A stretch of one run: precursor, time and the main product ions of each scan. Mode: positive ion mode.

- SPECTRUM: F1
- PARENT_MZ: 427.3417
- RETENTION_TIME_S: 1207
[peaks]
pk 427.343 100
pk 409.324 7
pk 383.261 7
pk 382.197 7
pk 379.262 5
pk 371.200 7
pk 359.193 6
pk 326.171 5
pk 298.189 6
pk 297.177 5
pk 270.192 6
pk 253.133 9
pk 253.001 6
pk 237.134 11
pk 237.091 6
pk 213.127 7
pk 206.039 7
pk 162.058 5
pk 158.977 19
pk 135.128 5
pk 116.922 7
pk 115.135 6
$$$$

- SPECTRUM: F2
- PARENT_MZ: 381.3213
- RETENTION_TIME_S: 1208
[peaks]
pk 381.321 100
pk 379.237 6
pk 337.256 8
pk 336.264 52
pk 292.195 11
pk 291.195 44
pk 279.205 12
pk 271.224 8
pk 243.041 6
pk 236.152 6
pk 234.132 21
pk 224.186 9
pk 222.126 8
pk 180.118 10
pk 176.077 8
pk 164.098 6
pk 159.095 6
pk 150.106 6
pk 140.081 10
pk 129.129 7
pk 126.102 10
pk 112.086 6
$$$$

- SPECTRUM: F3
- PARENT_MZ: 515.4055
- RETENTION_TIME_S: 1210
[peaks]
pk 515.406 100
pk 513.418 5
pk 399.316 4
pk 398.246 5
pk 387.218 5
pk 363.219 5
pk 354.166 5
pk 345.188 5
pk 330.972 8
pk 277.072 5
pk 272.987 5
pk 251.057 12
pk 221.132 6
pk 199.072 6
pk 179.125 5
pk 176.082 9
pk 175.044 4
pk 166.014 4
pk 158.989 5
pk 149.073 4
pk 133.002 6
pk 131.015 10
$$$$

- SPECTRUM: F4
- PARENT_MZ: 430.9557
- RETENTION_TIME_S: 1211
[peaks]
pk 429.361 16
pk 429.324 10
pk 428.341 8
pk 387.229 5
pk 311.325 5
pk 309.087 6
pk 270.228 6
pk 261.100 4
pk 257.189 4
pk 236.990 5
pk 227.100 4
pk 227.078 4
pk 226.971 48
pk 221.178 5
pk 215.053 5
pk 191.094 4
pk 185.899 5
pk 176.083 4
pk 175.131 4
pk 161.040 4
pk 158.979 100
pk 137.080 4
$$$$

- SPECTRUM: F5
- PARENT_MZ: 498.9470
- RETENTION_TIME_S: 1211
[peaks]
pk 455.267 4
pk 454.365 5
pk 451.302 12
pk 437.258 5
pk 429.036 5
pk 409.104 7
pk 327.259 5
pk 298.060 4
pk 254.095 5
pk 245.924 5
pk 238.171 4
pk 230.992 5
pk 226.972 100
pk 209.059 4
pk 196.995 6
pk 187.014 5
pk 179.094 7
pk 177.108 5
pk 158.979 88
pk 156.958 5
pk 154.104 5
pk 123.033 4
$$$$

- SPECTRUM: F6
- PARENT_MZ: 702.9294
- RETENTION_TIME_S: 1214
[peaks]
pk 589.015 1
pk 563.567 3
pk 541.397 1
pk 461.278 1
pk 437.227 1
pk 430.954 6
pk 377.287 3
pk 365.017 1
pk 364.960 1
pk 362.961 19
pk 321.242 1
pk 302.895 1
pk 298.048 1
pk 297.031 1
pk 294.964 6
pk 251.049 2
pk 227.974 3
pk 226.972 100
pk 216.948 1
pk 216.124 1
pk 159.983 1
pk 158.978 28
$$$$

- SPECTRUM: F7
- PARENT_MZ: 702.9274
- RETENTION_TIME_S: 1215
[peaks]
pk 564.566 2
pk 563.545 3
pk 497.061 1
pk 430.951 6
pk 377.291 1
pk 371.199 2
pk 362.961 18
pk 362.169 1
pk 299.000 1
pk 294.964 7
pk 292.937 1
pk 251.045 1
pk 228.981 1
pk 227.976 3
pk 226.973 100
pk 224.074 1
pk 216.943 1
pk 162.062 1
pk 158.979 22
pk 151.163 1
pk 147.013 1
pk 132.997 1
$$$$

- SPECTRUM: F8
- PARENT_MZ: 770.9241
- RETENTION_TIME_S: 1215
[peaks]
pk 744.920 1
pk 513.265 1
pk 498.946 4
pk 453.025 1
pk 431.964 2
pk 430.957 15
pk 420.921 1
pk 378.279 2
pk 377.275 1
pk 364.994 2
pk 363.967 3
pk 362.959 24
pk 361.226 1
pk 352.934 1
pk 294.963 5
pk 227.975 4
pk 226.972 100
pk 216.116 1
pk 200.971 2
pk 162.059 2
pk 158.977 12
pk 132.997 2
$$$$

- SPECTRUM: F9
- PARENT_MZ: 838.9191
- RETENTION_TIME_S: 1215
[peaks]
pk 702.930 2
pk 634.925 3
pk 567.954 1
pk 566.938 3
pk 498.954 6
pk 432.961 2
pk 431.951 2
pk 430.953 27
pk 377.280 2
pk 371.204 1
pk 366.978 1
pk 366.885 1
pk 364.970 3
pk 363.962 2
pk 363.021 1
pk 362.962 41
pk 295.966 2
pk 294.968 13
pk 227.977 3
pk 226.972 100
pk 216.949 2
pk 158.980 10
$$$$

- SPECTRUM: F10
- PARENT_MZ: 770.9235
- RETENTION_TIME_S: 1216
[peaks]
pk 634.940 1
pk 498.946 2
pk 430.951 19
pk 363.964 3
pk 362.960 32
pk 294.971 4
pk 251.053 2
pk 228.980 2
pk 227.975 4
pk 226.973 100
pk 216.946 1
pk 173.031 1
pk 158.979 20
pk 123.053 1
$$$$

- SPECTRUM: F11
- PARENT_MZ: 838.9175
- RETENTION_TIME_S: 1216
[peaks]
pk 806.546 1
pk 694.859 1
pk 649.261 1
pk 634.928 4
pk 566.941 5
pk 498.948 7
pk 453.239 1
pk 432.976 1
pk 431.946 2
pk 430.955 34
pk 363.960 2
pk 362.961 45
pk 298.987 1
pk 295.973 1
pk 294.966 10
pk 251.051 2
pk 227.971 5
pk 226.973 100
pk 216.953 2
pk 200.970 2
pk 158.978 9
pk 117.034 1
$$$$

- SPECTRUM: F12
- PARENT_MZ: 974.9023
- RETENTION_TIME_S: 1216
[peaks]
pk 770.921 5
pk 702.929 8
pk 635.934 3
pk 634.947 9
pk 567.934 4
pk 566.943 23
pk 500.953 2
pk 498.945 17
pk 432.970 2
pk 431.948 4
pk 430.951 67
pk 420.922 4
pk 363.963 4
pk 362.959 62
pk 352.922 2
pk 301.010 3
pk 294.965 11
pk 288.970 3
pk 227.982 3
pk 226.972 100
pk 216.945 4
pk 158.976 8
$$$$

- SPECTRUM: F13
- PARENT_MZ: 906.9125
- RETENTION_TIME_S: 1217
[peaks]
pk 903.710 1
pk 770.926 2
pk 702.921 2
pk 676.159 1
pk 634.926 2
pk 566.943 10
pk 513.278 1
pk 498.944 13
pk 493.159 2
pk 431.967 2
pk 430.953 54
pk 420.919 1
pk 395.307 2
pk 377.285 3
pk 363.975 5
pk 363.053 2
pk 362.961 45
pk 299.084 2
pk 294.966 10
pk 227.976 5
pk 226.973 100
pk 158.979 7
$$$$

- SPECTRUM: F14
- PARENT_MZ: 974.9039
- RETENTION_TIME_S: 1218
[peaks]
pk 906.927 4
pk 838.930 7
pk 838.891 4
pk 770.926 15
pk 704.969 7
pk 702.930 32
pk 634.931 30
pk 567.951 10
pk 566.940 56
pk 501.937 4
pk 499.958 4
pk 498.949 49
pk 432.955 5
pk 431.959 5
pk 430.955 100
pk 364.986 3
pk 363.966 5
pk 362.960 57
pk 295.969 3
pk 294.965 6
pk 226.973 59
pk 158.978 5
$$$$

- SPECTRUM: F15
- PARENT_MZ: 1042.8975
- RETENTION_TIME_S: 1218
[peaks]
pk 838.907 7
pk 770.923 15
pk 703.932 6
pk 702.937 17
pk 635.938 8
pk 634.941 20
pk 570.972 4
pk 568.939 5
pk 567.958 4
pk 566.944 44
pk 498.951 42
pk 478.886 4
pk 432.956 5
pk 431.957 8
pk 430.955 100
pk 363.969 5
pk 362.962 41
pk 352.922 4
pk 294.972 8
pk 242.943 5
pk 226.972 88
pk 158.979 8
$$$$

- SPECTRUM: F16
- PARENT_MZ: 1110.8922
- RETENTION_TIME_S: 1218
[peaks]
pk 906.920 6
pk 838.916 8
pk 771.922 7
pk 770.922 16
pk 702.936 32
pk 692.883 5
pk 634.934 33
pk 600.924 4
pk 566.940 65
pk 499.957 6
pk 498.950 46
pk 472.968 5
pk 431.955 10
pk 430.954 100
pk 362.959 56
pk 352.930 6
pk 336.960 4
pk 294.975 10
pk 268.995 4
pk 227.972 10
pk 226.973 79
pk 158.980 18
$$$$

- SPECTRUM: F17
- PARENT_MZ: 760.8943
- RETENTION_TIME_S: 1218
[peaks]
pk 691.568 4
pk 430.954 4
pk 422.907 6
pk 420.915 13
pk 404.956 3
pk 362.960 6
pk 354.933 4
pk 352.932 12
pk 336.959 8
pk 311.180 3
pk 303.025 3
pk 294.963 3
pk 286.934 3
pk 284.935 6
pk 273.191 3
pk 227.981 6
pk 226.973 100
pk 218.941 13
pk 216.943 56
pk 216.115 3
pk 158.980 10
pk 99.103 3
$$$$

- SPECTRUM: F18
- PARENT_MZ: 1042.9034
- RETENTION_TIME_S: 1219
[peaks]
pk 906.908 4
pk 838.920 3
pk 770.901 8
pk 702.932 26
pk 634.932 21
pk 567.012 4
pk 566.944 37
pk 499.940 3
pk 498.950 36
pk 431.957 8
pk 430.956 83
pk 420.921 4
pk 377.012 3
pk 363.965 4
pk 362.962 82
pk 294.969 16
pk 251.056 5
pk 240.250 3
pk 227.979 4
pk 226.972 100
pk 216.945 3
pk 158.978 14
$$$$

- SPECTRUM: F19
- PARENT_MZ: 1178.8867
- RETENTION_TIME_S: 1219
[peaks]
pk 974.906 16
pk 906.926 15
pk 838.912 32
pk 771.929 13
pk 770.922 20
pk 703.919 12
pk 702.926 33
pk 635.941 19
pk 634.934 50
pk 566.944 43
pk 498.948 45
pk 431.956 12
pk 430.952 74
pk 420.924 7
pk 363.967 8
pk 362.961 71
pk 310.942 13
pk 251.056 8
pk 242.943 9
pk 226.972 100
pk 162.060 8
pk 158.977 11
$$$$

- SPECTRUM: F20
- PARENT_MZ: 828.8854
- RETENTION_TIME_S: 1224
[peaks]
pk 760.573 9
pk 623.017 6
pk 490.918 6
pk 488.901 6
pk 486.012 6
pk 472.941 7
pk 430.949 15
pk 422.932 7
pk 422.902 6
pk 420.926 21
pk 377.281 8
pk 362.957 13
pk 354.929 10
pk 352.933 35
pk 310.957 6
pk 284.039 6
pk 227.975 9
pk 226.973 100
pk 218.942 11
pk 216.942 54
pk 200.967 8
pk 158.980 17
$$$$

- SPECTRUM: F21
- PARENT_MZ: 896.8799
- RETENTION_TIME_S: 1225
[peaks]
pk 778.562 9
pk 566.944 12
pk 558.919 11
pk 556.914 15
pk 490.919 17
pk 488.914 21
pk 430.949 23
pk 422.926 27
pk 420.924 30
pk 378.287 12
pk 362.964 36
pk 352.937 15
pk 326.099 16
pk 294.967 13
pk 242.949 13
pk 227.978 12
pk 226.974 100
pk 218.940 17
pk 216.947 18
pk 158.982 33
pk 141.089 10
pk 140.082 21
$$$$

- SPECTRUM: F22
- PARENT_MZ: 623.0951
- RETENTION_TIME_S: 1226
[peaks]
pk 623.088 99
pk 558.066 34
pk 540.057 100
pk 478.030 32
pk 476.040 21
pk 458.030 6
pk 456.030 23
pk 416.012 13
pk 414.013 23
pk 394.005 18
pk 374.010 6
pk 351.992 10
pk 350.980 6
pk 350.004 6
pk 331.984 20
pk 329.981 7
pk 290.960 6
pk 289.968 15
pk 269.963 7
pk 226.973 25
pk 216.944 22
pk 158.977 19
$$$$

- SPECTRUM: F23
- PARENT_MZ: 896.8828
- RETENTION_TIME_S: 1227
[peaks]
pk 762.571 11
pk 760.553 9
pk 593.564 10
pk 590.579 11
pk 589.576 14
pk 556.915 11
pk 545.137 11
pk 430.950 21
pk 422.922 9
pk 420.922 19
pk 362.958 17
pk 354.924 23
pk 352.931 20
pk 326.090 33
pk 290.062 16
pk 283.005 11
pk 259.027 10
pk 242.947 10
pk 226.973 100
pk 216.942 19
pk 158.978 18
pk 140.078 9
$$$$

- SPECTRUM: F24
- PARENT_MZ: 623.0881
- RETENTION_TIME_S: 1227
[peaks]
pk 623.091 100
pk 558.071 21
pk 541.058 17
pk 540.055 81
pk 478.032 32
pk 476.038 18
pk 458.021 5
pk 456.032 20
pk 416.012 20
pk 414.011 9
pk 394.008 17
pk 351.996 8
pk 336.980 4
pk 331.989 8
pk 309.977 5
pk 291.963 5
pk 290.962 7
pk 287.977 5
pk 269.959 8
pk 226.974 16
pk 216.941 7
pk 158.982 4
$$$$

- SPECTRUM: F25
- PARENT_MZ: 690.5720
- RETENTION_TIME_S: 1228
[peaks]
pk 687.478 4
pk 552.567 5
pk 551.552 24
pk 550.538 27
pk 549.535 100
pk 415.988 5
pk 361.335 4
pk 281.288 8
pk 248.876 6
pk 239.260 7
pk 238.247 5
pk 237.248 9
pk 229.082 6
pk 226.973 52
pk 219.233 7
pk 216.940 17
pk 172.124 4
pk 158.976 11
pk 149.095 4
pk 140.083 6
pk 127.164 6
pk 95.091 5
$$$$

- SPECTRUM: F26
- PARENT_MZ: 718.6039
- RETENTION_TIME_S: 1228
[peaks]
pk 580.577 7
pk 579.576 16
pk 578.578 51
pk 577.571 100
pk 576.562 32
pk 575.560 73
pk 378.927 5
pk 340.315 5
pk 313.310 5
pk 312.074 5
pk 311.287 7
pk 308.323 9
pk 280.290 7
pk 265.276 31
pk 242.952 12
pk 226.972 8
pk 163.175 5
pk 158.977 10
pk 139.157 5
pk 135.135 5
pk 109.117 7
pk 107.095 9
$$$$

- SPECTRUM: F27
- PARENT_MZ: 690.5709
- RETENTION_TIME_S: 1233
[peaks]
pk 551.550 33
pk 550.547 42
pk 549.538 100
pk 533.335 9
pk 500.656 9
pk 475.117 7
pk 427.181 8
pk 360.048 9
pk 344.113 8
pk 334.186 7
pk 311.283 7
pk 307.899 8
pk 281.296 8
pk 240.273 8
pk 239.263 17
pk 237.242 12
pk 181.073 7
pk 149.140 9
pk 123.128 8
pk 121.110 10
pk 103.129 11
pk 96.087 9
$$$$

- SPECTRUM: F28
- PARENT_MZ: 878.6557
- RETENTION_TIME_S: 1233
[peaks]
pk 842.622 6
pk 832.945 6
pk 794.598 11
pk 787.834 7
pk 771.258 7
pk 694.376 6
pk 631.004 6
pk 622.086 6
pk 589.420 6
pk 578.510 7
pk 577.561 19
pk 576.563 34
pk 575.555 100
pk 506.011 6
pk 435.070 6
pk 317.154 6
pk 286.087 6
pk 249.154 6
pk 237.244 15
pk 185.143 6
pk 179.143 7
pk 95.097 8
$$$$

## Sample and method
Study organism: Colostethus panamansis
Mass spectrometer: maXis
Medium: R2A broth
Setting: dorsal skin
Extract: ethyl acetate
Project: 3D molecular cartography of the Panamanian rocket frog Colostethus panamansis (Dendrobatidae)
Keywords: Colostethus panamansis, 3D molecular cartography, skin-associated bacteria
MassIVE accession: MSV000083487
